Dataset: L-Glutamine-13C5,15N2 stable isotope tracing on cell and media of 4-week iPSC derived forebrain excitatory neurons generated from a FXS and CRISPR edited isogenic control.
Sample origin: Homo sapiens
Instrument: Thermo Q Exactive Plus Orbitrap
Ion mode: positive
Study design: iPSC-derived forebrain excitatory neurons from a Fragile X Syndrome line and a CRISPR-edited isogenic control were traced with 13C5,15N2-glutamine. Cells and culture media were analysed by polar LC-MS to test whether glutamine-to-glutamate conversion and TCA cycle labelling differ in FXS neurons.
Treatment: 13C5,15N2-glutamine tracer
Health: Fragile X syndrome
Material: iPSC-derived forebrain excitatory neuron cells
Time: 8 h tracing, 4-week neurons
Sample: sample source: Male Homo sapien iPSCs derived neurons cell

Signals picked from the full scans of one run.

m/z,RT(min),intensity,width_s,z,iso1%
285.124,1.17,3.6e4,22,-,-
167.107,1.17,3.2e4,34,-,-
371.101,1.17,2.9e4,35,-,-
339.312,1.19,1.8e5,63,-,-
209.096,1.19,5.0e4,26,-,-
551.631,1.19,4.9e4,51,-,-
177.033,1.19,4.4e4,19,-,-
105.070,1.19,4.1e4,53,-,-
212.128,1.19,4.1e4,58,-,-
280.163,1.19,4.1e4,28,-,-
171.138,1.19,4.1e4,96,-,-
130.106,1.19,4.0e4,15,-,-
173.165,1.19,4.0e4,66,-,-
170.129,1.19,3.9e4,48,-,-
128.127,1.19,3.7e4,28,-,-
245.149,1.19,3.7e4,39,-,-
186.088,1.19,3.5e4,34,-,-
239.128,1.22,4.5e4,74,-,-
237.164,1.22,4.4e4,45,-,-
186.149,1.22,4.2e4,42,-,-
133.101,1.22,3.9e4,58,-,-
286.238,1.22,3.7e4,20,-,-
78.956,1.22,3.6e4,31,-,-
195.088,1.22,3.5e4,19,-,-
209.190,1.22,3.4e4,20,-,-
212.105,1.22,3.2e4,23,-,-
272.258,1.22,3.1e4,25,-,-
144.982,1.24,6.3e5,183,1,6
182.190,1.24,1.2e5,48,-,-
291.243,1.24,4.8e4,53,-,-
214.217,1.24,3.9e4,10,-,-
772.272,1.24,3.8e4,38,-,-
165.077,1.24,3.5e4,17,-,-
277.180,1.24,2.8e4,10,-,-
199.217,1.26,2.2e5,26,-,-
175.087,1.26,4.5e4,44,-,-
238.180,1.26,4.0e4,51,-,-
196.097,1.26,3.9e4,90,-,-
196.133,1.26,3.7e4,15,-,-
159.149,1.26,3.3e4,22,-,-
212.085,1.29,3.7e4,36,-,-
400.887,1.29,3.5e4,16,-,-
188.107,1.29,2.9e4,22,-,-
172.112,1.31,4.5e4,98,-,-
340.315,1.31,4.4e4,38,-,-
162.091,1.31,3.9e4,44,-,-
285.334,1.34,3.7e4,13,-,-
265.154,1.36,3.7e4,31,-,-
253.191,1.36,3.5e4,19,-,-
128.090,1.36,3.4e4,12,-,-
229.118,1.36,3.4e4,34,-,-
106.066,1.39,4.8e4,60,-,-
312.362,1.39,4.2e4,60,-,-
89.060,1.39,3.4e4,16,-,-
150.074,1.39,3.3e4,38,-,-
84.064,1.39,3.1e4,16,-,-
164.071,1.39,2.7e4,9,-,-
139.098,1.41,5.0e4,31,-,-
234.918,1.41,4.8e4,104,-,-
191.118,1.41,3.4e4,12,-,-
102.067,1.41,3.1e4,19,-,-
147.092,1.41,3.1e4,6,-,-
136.048,1.44,2.9e4,22,-,-
664.457,1.46,3.6e4,10,-,-
107.086,1.46,3.4e4,7,-,-
125.038,1.46,3.1e4,25,-,-
846.290,1.48,2.9e4,29,-,-
154.072,1.51,3.5e4,29,-,-
98.985,1.53,3.9e4,55,-,-
105.074,1.53,3.8e4,32,-,-
222.149,1.53,3.5e4,7,-,-
235.180,1.56,3.9e4,36,-,-
232.170,1.56,3.7e4,47,-,-
252.159,1.56,3.1e4,18,-,-
192.077,1.56,3.1e4,18,-,-
228.145,1.56,2.5e4,22,-,-
326.280,1.58,4.4e4,26,-,-
181.108,1.58,4.4e4,23,-,-
244.933,1.58,3.9e4,23,-,-
201.123,1.58,3.2e4,28,-,-
209.154,1.58,2.5e4,13,-,-
193.109,1.61,4.3e4,57,-,-
168.946,1.61,4.2e4,77,-,-
242.284,1.61,4.0e4,18,-,-
134.118,1.61,3.6e4,20,-,-
157.061,1.61,3.0e4,12,-,-
212.184,1.61,3.0e4,20,-,-
74.061,1.63,9.2e5,90,1,5
130.106,1.63,3.6e4,15,-,-
119.061,1.63,3.2e4,12,-,-
210.113,1.63,3.2e4,10,-,-
252.025,1.65,4.0e4,26,-,-
285.181,1.65,3.1e4,15,-,-
126.111,1.65,2.9e4,22,-,-
241.180,1.65,2.8e4,10,-,-
199.123,1.68,3.6e4,12,-,-
353.207,1.68,3.4e4,12,-,-
191.093,1.68,3.3e4,15,-,-
151.112,1.68,3.3e4,18,-,-
222.098,1.68,3.1e4,31,-,-
108.045,1.70,3.6e4,71,-,-
231.134,1.70,3.4e4,10,-,-
194.154,1.70,3.2e4,10,-,-
274.910,1.70,3.0e4,12,-,-
203.184,1.70,2.9e4,26,-,-
164.107,1.73,3.1e4,39,-,-
261.110,1.73,3.0e4,66,-,-
664.456,1.73,2.9e4,10,-,-
97.992,1.73,2.6e4,7,-,-
181.134,1.73,2.6e4,13,-,-
114.092,1.75,9.4e5,9,-,-
211.181,1.75,2.0e5,78,-,-
197.092,1.75,3.9e4,26,-,-
127.062,1.75,3.6e4,7,-,-
132.066,1.75,3.6e4,20,-,-
145.986,1.75,2.8e4,13,-,-
212.106,1.75,2.8e4,18,-,-
147.092,1.78,2.7e4,12,-,-
253.191,1.78,2.5e4,12,-,-
198.149,1.80,4.3e4,41,-,-
280.163,1.80,2.9e4,9,-,-
164.071,1.82,2.8e4,12,-,-
179.049,1.85,3.6e4,9,-,-
261.031,1.87,3.3e4,7,-,-
311.126,1.90,1.3e5,9,-,-
248.059,1.92,3.1e5,13,-,-
613.163,1.92,3.1e5,9,1,58
998.288,1.92,2.7e5,13,1,76
429.088,1.92,1.8e5,12,1,38
86.248,1.92,1.1e5,10,-,-
185.201,1.92,1.1e5,38,-,-
225.043,1.92,8.4e4,7,-,-
94.472,1.92,8.1e4,9,-,-
355.070,1.95,6.5e5,12,1,22
297.082,1.95,6.1e5,12,-,-
686.180,1.95,5.4e5,9,1,63
612.163,1.95,4.3e5,9,-,-
760.198,1.95,3.6e5,10,-,-
114.074,1.95,3.2e5,13,-,-
761.199,1.95,3.0e5,10,1,75
480.157,1.95,2.7e5,10,1,37
308.025,1.95,2.0e5,14,-,-
281.050,1.95,1.8e5,13,-,-
382.044,1.95,1.6e5,14,-,-
149.045,1.95,1.5e5,13,-,-
299.062,1.95,1.4e5,17,-,-
224.063,1.95,1.3e5,13,-,-
537.149,1.95,1.2e5,7,-,-
264.090,1.95,9.4e4,9,-,-
188.092,1.95,9.2e4,22,-,-
449.149,1.95,9.1e4,9,-,-
474.233,1.95,8.9e4,6,-,-
538.146,1.95,8.4e4,10,-,-
503.108,1.95,8.0e4,12,-,-
268.978,1.95,7.6e4,10,-,-
539.145,1.95,6.9e4,9,-,-
419.315,1.95,6.3e4,9,-,-
593.158,1.95,6.2e4,9,-,-
78.135,1.95,5.4e4,6,-,-
463.131,1.97,5.4e5,12,1,43
322.078,1.97,4.0e5,13,1,22
190.071,1.97,3.5e5,12,-,-
519.139,1.97,2.7e5,14,1,52
834.218,1.97,2.5e5,12,1,83
466.176,1.97,1.6e5,9,-,-
225.060,1.97,1.3e5,9,-,-
241.074,1.97,6.7e4,6,-,-
908.236,1.99,1.5e5,17,1,80
298.082,1.99,1.0e5,10,-,-
409.179,1.99,9.1e4,6,-,-
299.079,1.99,8.0e4,9,-,-
416.228,2.02,3.4e5,10,-,-
318.191,2.02,2.9e5,10,-,-
614.182,2.02,2.6e5,20,1,38
212.091,2.02,7.7e4,16,-,-
482.154,2.02,6.9e4,9,-,-
301.164,2.02,6.7e4,7,-,-
494.207,2.02,4.3e4,7,-,-
113.060,2.04,7.1e5,10,-,-
421.317,2.04,3.9e5,10,1,21
449.349,2.04,3.1e5,12,-,-
76.022,2.04,1.1e5,30,-,-
505.412,2.04,6.4e4,7,-,-
87.045,2.04,5.9e4,10,-,-
121.065,2.07,9.5e5,10,1,11
118.065,2.07,4.0e5,13,-,-
508.180,2.07,3.5e5,10,1,25
430.203,2.07,3.2e5,10,1,31
281.102,2.07,3.1e5,10,-,-
369.169,2.07,2.9e5,10,1,30
243.183,2.07,2.2e5,12,-,-
147.065,2.07,2.0e5,10,-,-
474.249,2.07,1.7e5,9,-,-
195.138,2.07,1.7e5,14,-,-
418.186,2.07,1.2e5,7,-,-
412.180,2.07,1.0e5,9,-,-
507.184,2.07,7.1e4,9,-,-
115.095,2.07,5.8e4,6,-,-
413.176,2.09,4.1e5,10,1,22
446.217,2.09,2.1e5,9,-,-
